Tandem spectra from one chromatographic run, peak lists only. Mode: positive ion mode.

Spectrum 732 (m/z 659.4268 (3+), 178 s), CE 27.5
155.0701 , 12
173.0819 , 12
175.0970 , 13
177.1123 , 57
236.1723 , 12
236.1964 , 13
307.2639 , 100
309.2803 , 67
393.0264 , 18
420.2656 , 15
435.8311 , 14
531.8256 , 15
766.7194 , 16
852.2508 , 17
989.2655 , 16
1018.9266 , 24
1097.6837 , 19
1486.0406 , 21

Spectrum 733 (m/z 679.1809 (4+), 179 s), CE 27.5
215.0789 , 11
241.4771 , 12
241.6143 , 11
283.2639 , 13
309.2803 , 100
310.2812 , 15
470.8177 , 14
496.3438 , 16
555.0701 , 13
611.7029 , 14
728.7304 , 16
1626.7716 , 15
2374.4177 , 18
2521.6038 , 19

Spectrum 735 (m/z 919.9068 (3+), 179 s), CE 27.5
193.2522 , 6
203.3389 , 6
221.1390 , 9
225.5859 , 7
283.1753 , 14
283.2642 , 100
284.2679 , 8
309.2799 , 69
310.2822 , 10
327.2054 , 15
371.2295 , 14
679.2941 , 12

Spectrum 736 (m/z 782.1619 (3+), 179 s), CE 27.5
175.0961 , 5
177.1126 , 27
195.1232 , 7
199.0962 , 6
221.1385 , 5
239.1499 , 11
283.1761 , 9
283.2632 , 14
287.1493 , 8
307.2637 , 15
309.2795 , 100
310.2837 , 17
327.2034 , 5
331.1777 , 4
415.2542 , 4
419.2292 , 4
503.3089 , 4
1559.5233 , 5

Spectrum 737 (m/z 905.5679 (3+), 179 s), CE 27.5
283.1773 , 7
283.2640 , 100
284.2675 , 13
307.2643 , 19
309.2804 , 29
310.2823 , 7
327.2024 , 6
340.8447 , 5
375.2001 , 6
451.8017 , 5
777.8904 , 5
1191.6820 , 6
2143.4590 , 9

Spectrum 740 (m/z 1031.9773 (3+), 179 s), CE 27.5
239.1493 , 7
241.1070 , 7
283.1754 , 8
309.2792 , 100
310.2823 , 20
328.0595 , 6
371.2310 , 7
384.6153 , 6
400.2977 , 7
475.2249 , 9
476.2281 , 9
477.2237 , 8
534.2939 , 13
535.2980 , 13
536.2995 , 27
537.5267 , 7
867.5345 , 8

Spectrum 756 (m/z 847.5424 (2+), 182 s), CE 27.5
131.0703 , 8
133.0863 , 100
137.0598 , 10
155.0703 , 10
175.0959 , 7
177.1127 , 30
195.1231 , 7
199.0967 , 7
221.1390 , 8
283.1757 , 9
283.2641 , 62
284.2683 , 18
287.1493 , 8
307.2639 , 82
309.2803 , 20
331.1759 , 7
351.2911 , 8
419.2289 , 7

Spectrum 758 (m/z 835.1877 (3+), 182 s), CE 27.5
175.0965 , 5
177.1127 , 18
195.1226 , 4
199.0961 , 3
221.1391 , 5
239.1501 , 7
243.1236 , 5
265.2535 , 3
283.1750 , 8
287.1507 , 4
309.2796 , 100
310.2834 , 19
327.2026 , 7
331.1768 , 3
371.2262 , 3
375.2012 , 3
463.2587 , 3
1922.0779 , 2

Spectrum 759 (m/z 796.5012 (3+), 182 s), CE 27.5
175.0963 , 6
177.1126 , 23
195.1227 , 4
199.0967 , 5
221.1391 , 4
239.1492 , 7
243.1239 , 4
283.1758 , 8
283.2647 , 6
287.1501 , 3
309.2794 , 100
310.2836 , 13
327.2021 , 7
331.1770 , 6
371.2277 , 4
415.2593 , 4
419.2279 , 3
1265.2714 , 3

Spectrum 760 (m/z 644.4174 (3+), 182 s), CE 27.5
133.0863 , 100
137.2956 , 6
175.0968 , 9
177.1122 , 40
192.6824 , 7
221.1390 , 17
226.1500 , 7
239.1499 , 9
275.8062 , 8
307.2638 , 30
309.2795 , 27
460.7010 , 9
825.6485 , 11

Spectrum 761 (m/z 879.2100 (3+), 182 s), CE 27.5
195.1229 , 3
221.1388 , 3
239.1501 , 4
265.2527 , 2
283.1755 , 6
283.2644 , 3
287.1484 , 3
309.2798 , 100
310.2823 , 14
327.2014 , 5
371.2277 , 3
375.2018 , 3
400.4667 , 2
415.2559 , 4
419.2309 , 4
463.2578 , 3
496.3418 , 3
2552.3350 , 3

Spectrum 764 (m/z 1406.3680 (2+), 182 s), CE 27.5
309.2794 , 100
600.2074 , 19
1532.3030 , 24
1994.1091 , 24

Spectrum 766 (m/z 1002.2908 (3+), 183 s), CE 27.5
248.1110 , 3
254.9609 , 3
283.1768 , 9
307.2638 , 12
309.2796 , 100
310.2830 , 11
317.0888 , 4
327.2036 , 3
331.1714 , 4
371.2304 , 6
457.7493 , 4
496.3416 , 10
506.3642 , 15
540.5972 , 4
992.5684 , 7
1452.9292 , 5

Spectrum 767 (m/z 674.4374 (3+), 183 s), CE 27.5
155.0709 , 10
177.1119 , 25
178.1161 , 7
184.0739 , 22
267.7254 , 9
272.5720 , 10
283.2659 , 10
307.2643 , 33
309.2800 , 100
575.6716 , 11
588.5858 , 13
615.9265 , 10
826.7075 , 13
1370.2131 , 13
1395.2457 , 12

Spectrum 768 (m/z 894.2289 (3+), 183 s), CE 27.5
195.1230 , 4
221.1384 , 3
239.1491 , 5
246.9520 , 2
265.2554 , 2
283.1758 , 6
283.2629 , 2
309.2795 , 100
310.2830 , 27
327.2022 , 7
371.2305 , 5
375.2011 , 3
415.2548 , 3
419.2294 , 3
463.2545 , 3
1275.2939 , 3
1618.4113 , 3

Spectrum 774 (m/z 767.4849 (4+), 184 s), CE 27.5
221.1381 , 4
239.1495 , 5
243.1226 , 4
283.1767 , 8
283.2636 , 9
287.1504 , 4
309.2795 , 100
310.2834 , 19
327.1993 , 4
331.1772 , 3
353.3081 , 3
371.2289 , 4
375.2016 , 3
419.2319 , 3
459.2845 , 4
1172.5145 , 3
1237.5894 , 3
1694.1543 , 3

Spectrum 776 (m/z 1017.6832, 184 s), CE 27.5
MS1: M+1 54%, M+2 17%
86.0966 , 4
104.1073 , 23
184.0739 , 100
478.3311 , 4
496.3409 , 15
522.3563 , 5

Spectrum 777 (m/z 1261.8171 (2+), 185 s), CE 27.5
313.2745 , 2
459.2493 , 75
460.2525 , 10
510.3571 , 4
518.3234 , 100
519.3268 , 16
1013.6593 , 9
1014.6571 , 3

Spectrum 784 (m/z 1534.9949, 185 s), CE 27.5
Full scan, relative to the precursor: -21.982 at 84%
115.4958 , 7
126.5241 , 7
146.9820 , 22
339.2914 , 8
351.7775 , 9
411.0804 , 7
459.2487 , 100
485.2645 , 51
518.3236 , 94
544.3411 , 56
614.4059 , 7
752.3379 , 7
1079.7898 , 9

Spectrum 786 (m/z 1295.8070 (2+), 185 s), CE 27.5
182.6168 , 5
286.7997 , 8
309.2792 , 48
459.2493 , 77
460.2552 , 16
518.3251 , 100
519.3291 , 23
572.1888 , 10
612.1729 , 9
692.4934 , 10
802.1712 , 11
821.4669 , 11
1013.6641 , 16
1466.3533 , 12
1738.4540 , 12
2109.6650 , 11

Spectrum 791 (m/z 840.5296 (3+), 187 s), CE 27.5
175.0963 , 3
177.1126 , 17
199.0967 , 2
221.1386 , 3
239.1490 , 5
243.1232 , 3
283.1750 , 6
283.2640 , 3
287.1506 , 4
309.2795 , 100
310.2829 , 16
327.2021 , 5
331.1756 , 3
371.2293 , 4
375.2022 , 3
419.2302 , 3
496.3414 , 5
507.2821 , 2

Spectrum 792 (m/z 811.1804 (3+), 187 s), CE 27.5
175.0965 , 4
177.1127 , 19
195.1229 , 3
199.0966 , 3
221.1386 , 3
239.1484 , 6
243.1233 , 3
283.1763 , 7
283.2639 , 5
287.1486 , 4
309.2796 , 100
310.2830 , 17
327.2008 , 7
331.1759 , 3
371.2305 , 3
375.2043 , 4
415.2557 , 3
419.2295 , 4

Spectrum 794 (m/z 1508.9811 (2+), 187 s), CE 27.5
459.2493 , 54
510.3561 , 4
518.3232 , 100
1013.6573 , 13

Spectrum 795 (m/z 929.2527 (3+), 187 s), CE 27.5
199.0968 , 3
221.1390 , 3
239.1496 , 3
243.1227 , 3
283.1771 , 3
309.2796 , 100
310.2828 , 21
327.2020 , 7
371.2297 , 3
415.2550 , 3
463.2561 , 3

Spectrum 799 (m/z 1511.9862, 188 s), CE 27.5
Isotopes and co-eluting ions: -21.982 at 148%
104.1073 , 100
105.1104 , 13
146.9820 , 4
157.8302 , 3
184.0741 , 8
459.2495 , 48
460.2537 , 35
461.2534 , 16
496.3426 , 6
510.3563 , 3
516.0473 , 2
518.3237 , 40
519.3278 , 38
520.3281 , 18
521.3224 , 3
779.0658 , 2
1040.3378 , 3
1263.3068 , 3

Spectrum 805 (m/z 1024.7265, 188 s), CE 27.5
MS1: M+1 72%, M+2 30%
86.0966 , 4
89.0600 , 4
91.9516 , 2
104.1073 , 38
133.0863 , 3
184.0739 , 100
309.2806 , 2
478.3297 , 5
496.3413 , 20
511.3910 , 3
529.4010 , 10

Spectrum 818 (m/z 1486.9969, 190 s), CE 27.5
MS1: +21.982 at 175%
104.1073 , 58
184.0738 , 65
478.3311 , 17
496.3412 , 100

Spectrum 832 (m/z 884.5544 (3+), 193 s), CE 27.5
199.0970 , 3
221.1391 , 4
239.1489 , 4
243.1235 , 2
283.1760 , 6
287.1489 , 2
309.2795 , 100
310.2827 , 11
327.2025 , 5
371.2299 , 3
375.2023 , 3
419.2293 , 3
463.2547 , 3
507.2810 , 2

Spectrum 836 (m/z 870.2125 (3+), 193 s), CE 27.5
195.1229 , 3
221.1383 , 3
239.1498 , 5
243.1233 , 2
283.1757 , 7
287.1492 , 3
307.2634 , 7
309.2795 , 100
310.2827 , 15
327.2019 , 4
331.1757 , 3
371.2288 , 3
375.2025 , 2
415.2562 , 2
419.2287 , 3
463.2555 , 3

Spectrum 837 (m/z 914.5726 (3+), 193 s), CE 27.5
221.1387 , 3
239.1500 , 5
243.1234 , 2
283.1761 , 4
287.1494 , 2
307.2648 , 3
309.2794 , 100
310.2827 , 16
327.2028 , 4
331.1780 , 3
371.2296 , 5
419.2305 , 4
507.2784 , 2

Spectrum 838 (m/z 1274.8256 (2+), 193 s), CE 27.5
198.0882 , 2
309.2795 , 16
313.2742 , 3
415.2240 , 2
459.2493 , 79
460.2517 , 9
485.2641 , 24
486.2694 , 4
510.3558 , 5
518.3235 , 100
519.3289 , 16
544.3386 , 24
545.3431 , 4
889.4529 , 3
1013.6600 , 8
1039.6803 , 5
1040.6819 , 2
1816.9403 , 3

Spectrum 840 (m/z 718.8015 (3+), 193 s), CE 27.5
155.0706 , 4
175.0976 , 2
177.1125 , 19
195.1230 , 2
199.0976 , 2
221.1395 , 3
239.1502 , 3
283.1763 , 4
283.2644 , 9
309.2796 , 100
310.2829 , 18
327.2042 , 5
371.2276 , 2
375.2035 , 2
415.2588 , 2
419.2312 , 2

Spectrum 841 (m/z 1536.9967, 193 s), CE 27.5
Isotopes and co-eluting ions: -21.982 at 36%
146.9820 , 11
184.0740 , 8
369.7049 , 7
404.5399 , 7
459.2498 , 100
460.2542 , 41
461.2519 , 8
485.2657 , 44
486.2647 , 28
487.2729 , 7
518.3252 , 68
519.3262 , 38
520.3301 , 16
544.3384 , 29
545.3388 , 16
546.3386 , 11
673.1011 , 7
987.6054 , 7

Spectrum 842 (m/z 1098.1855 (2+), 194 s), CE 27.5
155.0714 , 5
177.1125 , 19
181.2612 , 6
188.9622 , 6
222.0201 , 5
239.1494 , 7
243.1248 , 7
309.2799 , 100
310.2828 , 15
331.1763 , 8
367.2896 , 8
420.1841 , 8
652.7633 , 8
743.7729 , 9
991.8361 , 10
1207.7521 , 10
1469.3257 , 12
1620.5815 , 10

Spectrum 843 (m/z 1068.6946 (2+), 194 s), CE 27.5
177.1124 , 13
184.0739 , 100
309.2798 , 93
422.6531 , 8
485.2657 , 19
486.2704 , 12
487.2735 , 27
496.3430 , 40
497.3430 , 34
518.3223 , 9
544.3383 , 18
545.3434 , 9
546.3517 , 27
547.3580 , 12
555.3633 , 11
572.3765 , 35
573.3760 , 45
1414.2572 , 8

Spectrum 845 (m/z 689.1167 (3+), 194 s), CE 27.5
155.0700 , 3
175.0962 , 3
177.1125 , 21
199.0960 , 3
221.1388 , 6
236.5865 , 2
239.1494 , 3
283.1753 , 4
283.2624 , 14
287.1496 , 3
309.2795 , 100
310.2823 , 11
327.2015 , 3
371.2254 , 3
415.2540 , 3
568.3779 , 3
866.4036 , 3
1333.1165 , 3

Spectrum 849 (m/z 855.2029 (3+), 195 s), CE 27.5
177.1128 , 14
195.1228 , 3
221.1382 , 3
239.1496 , 5
243.1235 , 2
283.1766 , 6
287.1497 , 4
309.2794 , 100
310.2836 , 8
327.2018 , 5
331.1765 , 3
371.2292 , 4
375.2026 , 3
415.2560 , 2
419.2311 , 2

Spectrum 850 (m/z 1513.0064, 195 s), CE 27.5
104.1073 , 100
117.0013 , 8
128.5021 , 7
134.6066 , 8
149.0293 , 7
184.0739 , 79
222.0873 , 8
225.2974 , 10
382.5763 , 9
455.7361 , 8
478.3314 , 15
485.2669 , 13
496.3421 , 70
522.3540 , 42
1008.6301 , 10
1120.2878 , 9

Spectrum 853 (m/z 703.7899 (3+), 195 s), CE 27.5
155.0704 , 2
175.0965 , 4
177.1124 , 17
219.1219 , 2
221.1387 , 3
283.1763 , 3
283.2638 , 7
287.1499 , 2
309.2794 , 100
310.2823 , 11
327.2025 , 5
371.2274 , 3
459.2779 , 4
463.2542 , 2
1900.6493 , 2

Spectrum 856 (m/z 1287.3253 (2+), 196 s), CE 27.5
204.5112 , 6
237.9007 , 6
329.3093 , 7
408.5887 , 10
423.0408 , 8
459.2488 , 72
485.2645 , 66
518.3242 , 100
519.1401 , 9
544.3415 , 60
688.2072 , 10
824.4811 , 9
1636.6228 , 10

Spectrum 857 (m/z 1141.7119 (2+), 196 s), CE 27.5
162.7745 , 8
177.1128 , 19
204.0709 , 8
262.8167 , 10
283.1769 , 9
297.1327 , 9
309.2794 , 100
326.8886 , 10
342.4552 , 10
485.2683 , 13
486.2760 , 11
544.3428 , 15
545.3520 , 11
842.5382 , 12
1318.4338 , 13

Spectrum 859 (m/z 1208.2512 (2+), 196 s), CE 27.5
177.1131 , 12
291.9405 , 8
309.2795 , 100
310.2822 , 14
405.6464 , 10
467.0033 , 10
1152.6268 , 11
1543.0117 , 12
2383.5493 , 14

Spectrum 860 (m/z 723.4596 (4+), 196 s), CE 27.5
239.1496 , 7
243.1253 , 8
244.0688 , 8
283.2642 , 15
309.2794 , 100
310.2830 , 8
513.9277 , 8
576.5546 , 8
1006.2909 , 11
1046.4384 , 9
1136.7914 , 11
2120.8530 , 12
2697.8450 , 12

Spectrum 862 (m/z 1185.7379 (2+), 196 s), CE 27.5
177.1113 , 13
186.2688 , 12
222.2310 , 13
244.5748 , 16
256.6608 , 12
304.5272 , 15
309.2792 , 100
358.2747 , 15
398.5240 , 17
639.7818 , 18
798.4771 , 19
871.3511 , 19
1086.0182 , 20

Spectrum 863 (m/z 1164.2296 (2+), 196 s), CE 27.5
172.1803 , 7
177.1126 , 16
217.0328 , 9
236.4952 , 8
252.3782 , 8
287.1502 , 10
309.2795 , 100
310.2841 , 17
668.0878 , 10
1426.1460 , 13

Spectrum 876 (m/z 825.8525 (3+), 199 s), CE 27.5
177.1124 , 17
195.1226 , 5
225.1125 , 3
239.1497 , 5
243.1237 , 4
283.1749 , 6
287.1492 , 6
307.2642 , 10
309.2793 , 100
310.2830 , 9
327.2030 , 5
331.1760 , 6
371.2307 , 5
375.2029 , 4
415.2583 , 3
419.2323 , 6
1317.6187 , 3
1707.8354 , 3

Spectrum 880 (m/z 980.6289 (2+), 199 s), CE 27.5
137.0597 , 3
155.0704 , 2
175.0963 , 3
177.1128 , 13
283.1749 , 2
309.2794 , 100
310.2829 , 15
327.2027 , 3
371.2282 , 2

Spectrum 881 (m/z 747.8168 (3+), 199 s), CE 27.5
175.0969 , 4
177.1127 , 17
221.1388 , 3
239.1495 , 3
283.1768 , 4
283.2639 , 4
309.2795 , 100
310.2828 , 18
327.2022 , 3
371.2289 , 3
415.2571 , 2

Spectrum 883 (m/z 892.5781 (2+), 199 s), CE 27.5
131.0704 , 8
133.0863 , 71
137.0597 , 4
155.0701 , 5
175.0966 , 5
177.1127 , 22
221.1387 , 3
283.1761 , 5
287.1489 , 3
307.2640 , 3
309.2795 , 100
310.2828 , 5
327.2026 , 4
331.1766 , 3
371.2300 , 4
375.2036 , 4
419.2303 , 4
507.2842 , 3

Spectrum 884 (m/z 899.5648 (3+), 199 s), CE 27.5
203.0710 , 3
217.0654 , 3
223.6379 , 4
225.5919 , 3
239.1494 , 5
248.0161 , 3
283.1777 , 5
283.2643 , 6
309.2793 , 100
310.2828 , 16
394.8263 , 4
861.5754 , 5

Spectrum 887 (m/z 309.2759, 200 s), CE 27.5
69.0700 , 10
81.0704 , 9
83.0856 , 12
91.9493 , 21
134.0829 , 8
192.1300 , 8
309.2780 , 100

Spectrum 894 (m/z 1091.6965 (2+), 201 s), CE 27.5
167.2769 , 5
177.1122 , 11
309.2796 , 100
310.2831 , 35
433.9628 , 11
485.2637 , 35
511.2802 , 19
544.3403 , 30
570.3580 , 21
1804.0842 , 12

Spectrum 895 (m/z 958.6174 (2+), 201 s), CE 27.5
133.0863 , 41
134.0892 , 2
137.0597 , 3
155.0699 , 3
175.0965 , 3
177.1127 , 15
199.0961 , 2
221.1389 , 3
283.1750 , 3
309.2795 , 100
310.2829 , 18
327.2018 , 3
463.2570 , 2

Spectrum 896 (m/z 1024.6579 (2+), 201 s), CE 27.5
175.0973 , 3
177.1127 , 11
184.0740 , 44
221.1399 , 2
309.2796 , 100
310.2832 , 20
327.2021 , 3
371.2301 , 3
375.2009 , 2
478.3325 , 5
485.2663 , 5
486.2667 , 4
496.3415 , 37
511.3909 , 7
529.4015 , 39
529.4796 , 3
544.3419 , 4
545.3434 , 4

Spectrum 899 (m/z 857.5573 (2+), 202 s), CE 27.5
131.0705 , 4
133.0864 , 35
137.0597 , 3
155.0707 , 3
175.0970 , 3
177.1130 , 11
219.6020 , 2
256.0927 , 2
283.2319 , 3
283.2639 , 100
309.2800 , 13
310.2826 , 3
327.2026 , 4
453.9721 , 3
466.9456 , 2
508.2308 , 3
953.9029 , 3
1185.2671 , 3

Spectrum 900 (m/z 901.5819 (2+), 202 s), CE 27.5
131.0704 , 4
133.0862 , 29
137.0596 , 2
151.6257 , 2
155.0700 , 2
169.6354 , 2
177.1126 , 7
198.9092 , 2
218.9242 , 2
244.6749 , 2
283.1758 , 3
283.2638 , 100
309.2807 , 9
330.6835 , 3
402.8242 , 3
495.5941 , 3
697.3393 , 4
1281.7872 , 3

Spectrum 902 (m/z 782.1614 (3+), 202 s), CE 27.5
175.0965 , 5
177.1128 , 22
195.1226 , 5
199.0967 , 5
221.1392 , 5
239.1492 , 8
243.1227 , 5
283.1762 , 8
287.1498 , 5
307.2644 , 7
309.2797 , 100
310.2846 , 12
327.2013 , 6
331.1764 , 7
375.2035 , 6
419.2301 , 4
1034.8827 , 4
1712.6156 , 3

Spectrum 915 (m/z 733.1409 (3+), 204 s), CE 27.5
155.0700 , 2
175.0975 , 3
177.1126 , 13
221.1398 , 3
239.1491 , 2
283.1751 , 3
309.2795 , 100
310.2828 , 18
327.2020 , 2
371.2292 , 3
415.2564 , 2
459.2812 , 2

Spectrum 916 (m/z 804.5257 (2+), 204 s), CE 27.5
111.0445 , 8
113.0599 , 7
131.0707 , 9
133.0863 , 100
137.0595 , 6
155.0711 , 8
175.0973 , 7
177.1128 , 36
199.0967 , 6
221.1386 , 6
243.1229 , 5
283.1762 , 10
309.2795 , 83
327.2026 , 6
331.1765 , 6
371.2271 , 4
375.2026 , 6
419.2302 , 4

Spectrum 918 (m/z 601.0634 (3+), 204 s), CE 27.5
133.0863 , 60
173.3086 , 30
207.2939 , 30
236.2057 , 37
283.2666 , 43
309.2804 , 100
517.4282 , 45
1318.0031 , 59

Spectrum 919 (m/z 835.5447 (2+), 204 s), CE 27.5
133.0864 , 30
134.0894 , 2
175.0963 , 2
177.1127 , 10
239.1495 , 3
283.1766 , 2
283.2315 , 3
283.2640 , 100
284.2672 , 17
287.1499 , 2
309.2796 , 12
331.1779 , 3
375.2033 , 2
999.0485 , 2

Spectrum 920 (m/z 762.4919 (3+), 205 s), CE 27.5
175.0966 , 3
177.1127 , 13
221.1376 , 3
283.1753 , 3
309.2794 , 100
310.2825 , 18

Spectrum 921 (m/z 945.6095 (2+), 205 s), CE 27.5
133.0865 , 25
133.0941 , 4
162.7946 , 4
174.3822 , 4
174.9278 , 4
177.1125 , 14
177.6187 , 4
206.0115 , 4
283.1793 , 6
283.2355 , 10
283.2641 , 100
309.2810 , 6
325.2039 , 5
388.0212 , 6
450.0655 , 6
485.2683 , 8
930.1198 , 7
1595.2432 , 8

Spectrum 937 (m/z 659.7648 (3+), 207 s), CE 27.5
137.0603 , 3
175.0966 , 4
177.1126 , 16
195.1228 , 3
221.1391 , 3
239.1485 , 3
247.2422 , 3
265.2531 , 3
283.1752 , 3
283.2640 , 8
309.2796 , 100
310.2830 , 19
327.2012 , 3
371.2285 , 3
415.2560 , 2
459.2781 , 3
1107.0865 , 3
1537.3246 , 3

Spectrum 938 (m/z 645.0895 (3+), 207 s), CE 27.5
133.0864 , 41
149.1335 , 3
155.0705 , 3
174.5248 , 2
177.1131 , 18
193.2418 , 2
199.0983 , 4
283.1779 , 5
283.2649 , 12
309.2794 , 100
310.2831 , 21
327.2038 , 3
367.4215 , 3
634.3811 , 4
775.4078 , 4
780.1548 , 4

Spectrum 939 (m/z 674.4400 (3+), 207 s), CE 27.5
155.0703 , 2
175.0964 , 3
177.1127 , 14
195.1225 , 3
221.1379 , 3
239.1489 , 3
283.1759 , 4
283.2632 , 3
309.2794 , 100
310.2829 , 18
327.2018 , 2
371.2293 , 2
415.2551 , 3
459.2820 , 2
507.2828 , 2

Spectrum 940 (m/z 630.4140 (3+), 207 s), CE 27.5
133.0862 , 46
167.4323 , 4
177.1125 , 23
265.2526 , 6
283.1753 , 8
283.2639 , 25
287.1489 , 6
309.2795 , 100
310.2845 , 23
327.2143 , 5
430.5166 , 6
627.3005 , 7
661.2805 , 6
699.1666 , 7
709.2062 , 6
1271.1886 , 7
1875.7123 , 8

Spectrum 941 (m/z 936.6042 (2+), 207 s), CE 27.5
131.0707 , 2
133.0864 , 31
137.0599 , 2
155.0707 , 3
175.0970 , 2
177.1127 , 11
239.1500 , 2
283.1758 , 3
309.2797 , 100
310.2829 , 16
327.2029 , 2

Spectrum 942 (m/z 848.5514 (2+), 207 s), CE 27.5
131.0707 , 5
133.0863 , 51
137.0594 , 3
155.0711 , 5
175.0967 , 3
177.1126 , 16
221.1387 , 3
239.1499 , 3
283.1754 , 4
309.2796 , 100
310.2829 , 3
327.2024 , 4
331.1760 , 3
371.2291 , 3
375.2028 , 3
419.2291 , 3
463.2567 , 3
507.2834 , 2

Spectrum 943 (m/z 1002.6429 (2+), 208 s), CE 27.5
155.0703 , 2
175.0970 , 2
177.1127 , 9
309.2795 , 100
310.2833 , 2
327.2018 , 2

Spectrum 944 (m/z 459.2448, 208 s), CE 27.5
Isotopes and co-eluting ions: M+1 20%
53.0289 , 5
62.0458 , 5
89.0602 , 12
91.9503 , 27
99.1053 , 6
133.0865 , 8
146.9822 , 47
160.0301 , 5
215.1698 , 5
313.2741 , 26
335.0501 , 6
410.4004 , 6
415.2221 , 7
459.2491 , 100

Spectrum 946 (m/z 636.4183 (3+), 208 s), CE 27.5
133.0859 , 11
152.9399 , 3
155.0696 , 3
167.4552 , 3
180.5920 , 3
184.0739 , 100
197.1791 , 3
267.8005 , 4
283.2646 , 31
309.2775 , 5
310.2822 , 8
446.1052 , 4
636.4255 , 11
1186.3333 , 6

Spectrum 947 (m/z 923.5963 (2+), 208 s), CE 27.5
133.0863 , 32
136.6359 , 3
173.5358 , 4
177.1114 , 6
268.8039 , 5
283.2638 , 100
362.0294 , 6
539.0803 , 7
721.0079 , 7

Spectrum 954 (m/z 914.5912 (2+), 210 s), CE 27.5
131.0700 , 3
133.0864 , 28
137.0595 , 2
155.0704 , 3
175.0966 , 2
177.1126 , 11
283.1760 , 3
309.2796 , 100
310.2820 , 4
419.2291 , 2
463.2563 , 3

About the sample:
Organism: Mus musculus
Instrument: Thermo Q Exactive Orbitrap
Material: blood plasma
Treatment: vehicle
Medium: control diet
This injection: chromatography: Reversed phase; Thermo Acclaim C30 (150 x 2.1mm,3um); diet: ctrl; sample source: Plasma
Dataset: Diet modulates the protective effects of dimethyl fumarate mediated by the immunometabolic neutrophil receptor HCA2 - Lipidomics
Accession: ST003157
